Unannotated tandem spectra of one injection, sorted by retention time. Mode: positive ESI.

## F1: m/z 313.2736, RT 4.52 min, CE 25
97.4843 [723]
163.9049 [662]
183.6342 [561]
244.8710 [815]
313.2718 [999]

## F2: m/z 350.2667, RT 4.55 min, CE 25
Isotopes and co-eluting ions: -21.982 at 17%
90.9772 [510]
104.0846 [352]
145.0039 [333]
304.2608 [999]
350.2655 [720]

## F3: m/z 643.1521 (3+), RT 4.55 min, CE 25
97.4806 [727]
99.0811 [517]
108.0862 [697]
115.0759 [466]
117.0913 [999]
175.1335 [966]
233.1743 [816]
506.7907 [536]
1372.8684 [511]
1572.2291 [576]

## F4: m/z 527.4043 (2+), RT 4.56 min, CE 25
89.0604 [999]
97.4809 [417]
133.0862 [799]
141.2166 [311]
199.1256 [403]
226.7045 [303]
295.8932 [276]
298.4298 [271]
550.3849 [290]
597.1938 [343]

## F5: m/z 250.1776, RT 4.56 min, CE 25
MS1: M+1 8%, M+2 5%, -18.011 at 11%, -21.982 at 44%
210.2265 [88]
241.9869 [141]
250.1781 [999]

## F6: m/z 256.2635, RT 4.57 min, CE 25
109.1018 [105]
256.2636 [999]

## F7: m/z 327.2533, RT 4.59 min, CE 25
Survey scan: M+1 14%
81.0707 [282]
89.0599 [479]
95.0859 [358]
109.1019 [597]
127.1121 [999]
131.0329 [336]
327.2525 [788]

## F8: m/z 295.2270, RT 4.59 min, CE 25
164.9201 [579]
225.8664 [460]
266.8934 [999]
295.2249 [596]

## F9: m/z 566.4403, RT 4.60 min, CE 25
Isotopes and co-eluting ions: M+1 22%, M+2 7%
226.9508 [290]
336.8216 [240]
350.6570 [235]
379.3184 [962]
566.4357 [999]

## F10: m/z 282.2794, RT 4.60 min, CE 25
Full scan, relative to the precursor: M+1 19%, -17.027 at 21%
114.9854 [312]
118.9943 [290]
214.0094 [297]
282.2787 [999]

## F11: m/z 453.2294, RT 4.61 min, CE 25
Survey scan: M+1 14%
87.9327 [24]
102.1283 [999]
114.8746 [27]
118.9431 [27]
292.8285 [31]
316.8716 [63]

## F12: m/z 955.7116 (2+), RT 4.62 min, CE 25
87.0446 [420]
97.4821 [211]
99.0809 [409]
108.0865 [178]
112.5596 [154]
115.0758 [412]
117.0913 [999]
175.1331 [463]
233.1750 [308]
1195.1827 [149]

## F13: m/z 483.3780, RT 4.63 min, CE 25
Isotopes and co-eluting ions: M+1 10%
89.0600 [999]
133.0871 [684]
224.8889 [523]
262.0394 [536]

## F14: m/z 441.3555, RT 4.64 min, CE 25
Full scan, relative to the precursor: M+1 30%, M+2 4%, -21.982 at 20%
245.2021 [22]
441.3554 [999]

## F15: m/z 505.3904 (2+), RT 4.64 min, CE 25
76.0140 [557]
89.0604 [854]
97.4827 [999]
111.1406 [530]
133.0866 [715]
310.4233 [514]
328.6448 [638]
353.8329 [552]
668.2048 [572]
718.5549 [618]

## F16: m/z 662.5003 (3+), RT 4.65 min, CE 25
97.4791 [421]
97.4845 [377]
117.0916 [999]
166.1276 [361]
175.1337 [704]
233.1737 [405]
551.3274 [392]
607.3911 [317]
836.8002 [339]
1888.3850 [446]

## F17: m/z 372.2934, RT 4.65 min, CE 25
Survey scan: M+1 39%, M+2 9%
158.1972 [206]
233.1706 [206]
268.3001 [519]
299.0326 [221]
339.2302 [230]
372.2918 [999]

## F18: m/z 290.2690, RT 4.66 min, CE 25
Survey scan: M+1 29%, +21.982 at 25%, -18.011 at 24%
90.9775 [58]
154.1763 [52]
188.1767 [56]
194.1252 [57]
211.0082 [60]
242.2482 [125]
290.2681 [999]

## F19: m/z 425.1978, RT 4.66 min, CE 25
88.1127 [999]
90.9767 [581]
102.1281 [643]
112.8923 [448]

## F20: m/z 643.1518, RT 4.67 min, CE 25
117.0915 [471]
160.8116 [464]
160.8268 [999]
375.1723 [382]

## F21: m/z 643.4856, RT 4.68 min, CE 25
117.0917 [549]
160.8126 [425]
160.8272 [999]
175.1337 [569]

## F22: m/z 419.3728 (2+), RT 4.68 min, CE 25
75.0448 [720]
76.3532 [294]
77.5886 [365]
95.2286 [324]
97.4818 [999]
99.5429 [332]
127.1955 [300]
149.0815 [371]
221.5358 [360]
268.9734 [351]

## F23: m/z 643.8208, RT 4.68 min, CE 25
87.0453 [679]
117.0915 [999]
161.0770 [688]
369.3056 [620]
405.9982 [756]
443.4622 [741]

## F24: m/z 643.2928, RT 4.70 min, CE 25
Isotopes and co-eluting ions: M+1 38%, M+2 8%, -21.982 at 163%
375.1701 [6]
643.2932 [999]

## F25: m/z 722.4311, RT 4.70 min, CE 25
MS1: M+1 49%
102.1283 [999]

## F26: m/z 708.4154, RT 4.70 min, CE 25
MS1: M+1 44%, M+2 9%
88.1128 [999]

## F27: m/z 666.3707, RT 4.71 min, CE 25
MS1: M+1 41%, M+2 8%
215.1435 [33]
223.0521 [53]
271.2060 [64]
279.1139 [81]
335.1772 [76]
433.1550 [49]
453.1238 [56]
509.1863 [272]
565.2488 [125]
621.3115 [999]

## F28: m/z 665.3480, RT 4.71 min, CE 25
83.8763 [700]
283.9654 [733]
621.3108 [880]
622.3170 [999]

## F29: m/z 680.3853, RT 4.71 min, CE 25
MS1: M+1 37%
258.2552 [47]
262.1233 [48]
327.1059 [50]
335.1770 [61]
453.1225 [67]
509.1861 [208]
565.2454 [118]
621.2230 [77]
621.3121 [999]

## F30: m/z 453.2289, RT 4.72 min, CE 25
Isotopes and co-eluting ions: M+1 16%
100.9066 [40]
102.1283 [999]
132.1374 [40]
156.1987 [40]
223.0520 [141]
241.0622 [90]
316.8682 [81]
321.1536 [47]
397.0602 [82]

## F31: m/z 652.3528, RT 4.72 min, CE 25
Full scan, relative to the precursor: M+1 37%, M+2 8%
215.1434 [31]
223.0518 [54]
271.2054 [65]
279.1145 [72]
335.1753 [75]
433.1520 [59]
453.1224 [80]
509.1861 [306]
565.2483 [125]
621.3112 [999]

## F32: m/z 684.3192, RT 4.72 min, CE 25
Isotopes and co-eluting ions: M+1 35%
126.0698 [30]
359.0291 [57]
429.0859 [33]
643.2930 [999]

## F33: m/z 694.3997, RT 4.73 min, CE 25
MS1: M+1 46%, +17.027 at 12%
97.4804 [999]
114.4810 [130]
119.6297 [137]
125.6278 [149]
140.7860 [140]
230.2301 [195]
550.8015 [162]
621.3130 [234]

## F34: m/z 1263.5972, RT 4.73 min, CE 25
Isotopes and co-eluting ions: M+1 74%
643.2933 [999]
684.3201 [43]

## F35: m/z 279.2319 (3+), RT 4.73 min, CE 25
80.9487 [664]
81.0706 [163]
95.0861 [126]
119.0454 [122]
121.1018 [176]
135.1169 [144]
149.0240 [172]
243.2106 [172]
261.2215 [215]
279.2317 [999]

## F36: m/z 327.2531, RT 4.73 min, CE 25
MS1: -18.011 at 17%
89.0603 [478]
95.0859 [390]
127.1119 [497]
186.1163 [292]
327.2523 [999]

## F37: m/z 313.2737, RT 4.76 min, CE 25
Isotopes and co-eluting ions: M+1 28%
97.4819 [999]
104.3590 [588]
243.4832 [590]
281.0000 [644]
313.2727 [859]

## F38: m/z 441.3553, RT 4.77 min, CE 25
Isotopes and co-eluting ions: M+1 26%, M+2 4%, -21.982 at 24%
133.8779 [6]
172.9519 [6]
270.9072 [6]
441.3557 [999]

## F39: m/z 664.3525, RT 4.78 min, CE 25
222.0837 [171]
254.1559 [162]
306.1994 [190]
440.2109 [174]
496.2693 [304]
509.1852 [198]
621.3102 [999]

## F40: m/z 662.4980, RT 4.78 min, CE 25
79.0656 [571]
115.0756 [606]
117.0914 [999]
175.1329 [632]
238.0789 [438]

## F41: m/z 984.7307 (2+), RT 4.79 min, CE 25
87.0447 [769]
99.0812 [285]
115.0756 [296]
117.0914 [999]
157.1224 [267]
175.1330 [795]
233.1760 [409]
686.7207 [258]
1170.3400 [259]
1775.1050 [315]

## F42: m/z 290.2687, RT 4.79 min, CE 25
90.9773 [99]
242.2475 [85]
290.2683 [999]

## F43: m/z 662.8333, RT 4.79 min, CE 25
76.0415 [267]
87.0452 [516]
108.0858 [284]
109.0913 [292]
117.0915 [999]
175.1339 [563]
291.2167 [359]
307.3118 [352]
495.2630 [546]
551.3307 [366]

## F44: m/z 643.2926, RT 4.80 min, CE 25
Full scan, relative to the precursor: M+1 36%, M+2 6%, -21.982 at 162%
235.0504 [5]
643.2930 [999]

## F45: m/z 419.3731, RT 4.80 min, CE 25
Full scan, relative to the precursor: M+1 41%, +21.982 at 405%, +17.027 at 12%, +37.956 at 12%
75.0449 [999]
87.0448 [317]
131.0702 [286]
137.0506 [251]
172.0899 [287]
196.2369 [262]
215.0937 [295]
356.0535 [343]

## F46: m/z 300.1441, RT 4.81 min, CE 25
89.4222 [48]
97.4811 [150]
128.7691 [53]
186.2865 [57]
300.1450 [999]

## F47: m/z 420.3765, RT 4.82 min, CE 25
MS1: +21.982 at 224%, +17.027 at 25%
95.5934 [408]
97.4824 [999]
103.2951 [518]
113.5887 [478]
117.2330 [480]
219.7303 [490]
406.4091 [559]

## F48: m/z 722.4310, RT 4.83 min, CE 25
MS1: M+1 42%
102.1283 [999]

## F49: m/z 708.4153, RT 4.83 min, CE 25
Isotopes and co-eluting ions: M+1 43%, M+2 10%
88.1127 [999]

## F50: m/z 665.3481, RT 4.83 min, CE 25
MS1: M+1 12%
424.8971 [526]
488.9370 [539]
621.3073 [999]
622.3168 [690]

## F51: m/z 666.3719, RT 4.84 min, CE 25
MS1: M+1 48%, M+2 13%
215.1445 [24]
223.0525 [37]
271.2058 [59]
279.1154 [71]
335.1775 [66]
433.1521 [63]
453.1201 [31]
509.1866 [241]
565.2485 [117]
621.3110 [999]

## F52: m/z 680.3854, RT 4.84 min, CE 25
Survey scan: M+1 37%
112.0971 [73]
145.0894 [83]
163.8313 [76]
509.1857 [144]
565.2464 [96]
621.3115 [999]

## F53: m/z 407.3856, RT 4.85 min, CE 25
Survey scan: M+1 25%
76.0014 [15]
338.2492 [13]
360.7134 [15]
361.3262 [64]
407.3856 [999]

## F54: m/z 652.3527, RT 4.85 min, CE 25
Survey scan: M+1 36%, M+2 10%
223.0521 [67]
261.9516 [28]
271.2057 [85]
279.1149 [115]
335.1768 [96]
433.1519 [52]
453.1210 [79]
509.1865 [294]
565.2449 [138]
621.3113 [999]

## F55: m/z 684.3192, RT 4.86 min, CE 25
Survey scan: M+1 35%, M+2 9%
114.0917 [28]
119.1451 [33]
175.9739 [28]
359.0261 [44]
429.0892 [37]
643.2930 [999]
684.3245 [44]

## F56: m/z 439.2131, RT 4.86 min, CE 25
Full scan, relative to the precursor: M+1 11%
88.1127 [439]
102.1282 [999]
145.8421 [59]
264.8168 [59]

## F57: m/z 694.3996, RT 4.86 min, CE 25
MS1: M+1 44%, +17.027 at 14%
155.1782 [935]
171.0688 [826]
230.2447 [984]
303.3157 [943]
486.9849 [999]
549.8680 [974]

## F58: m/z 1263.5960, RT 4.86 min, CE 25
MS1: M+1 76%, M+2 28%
270.1880 [21]
643.2928 [999]
660.0129 [21]
684.3165 [48]

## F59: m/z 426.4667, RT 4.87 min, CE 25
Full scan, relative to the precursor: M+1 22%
99.9168 [33]
347.8675 [44]
351.2657 [47]
370.9738 [39]
426.4667 [999]

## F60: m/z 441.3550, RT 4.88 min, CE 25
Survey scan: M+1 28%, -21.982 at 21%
88.0665 [67]
193.0526 [58]
234.1626 [57]
273.1496 [49]
281.0867 [52]
307.9722 [56]
340.7769 [51]
441.3563 [999]

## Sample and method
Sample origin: Homo sapiens
MS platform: Thermo Q Exactive Orbitrap
This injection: extract: methanol-chloroform lipid extraction; material: renal cancer cells; method: positive ion mode; genotype: STBD1 knockdown (shSTBD1); strain: RCC4; medium: DMEM with 10% fetal bovine serum
Dataset: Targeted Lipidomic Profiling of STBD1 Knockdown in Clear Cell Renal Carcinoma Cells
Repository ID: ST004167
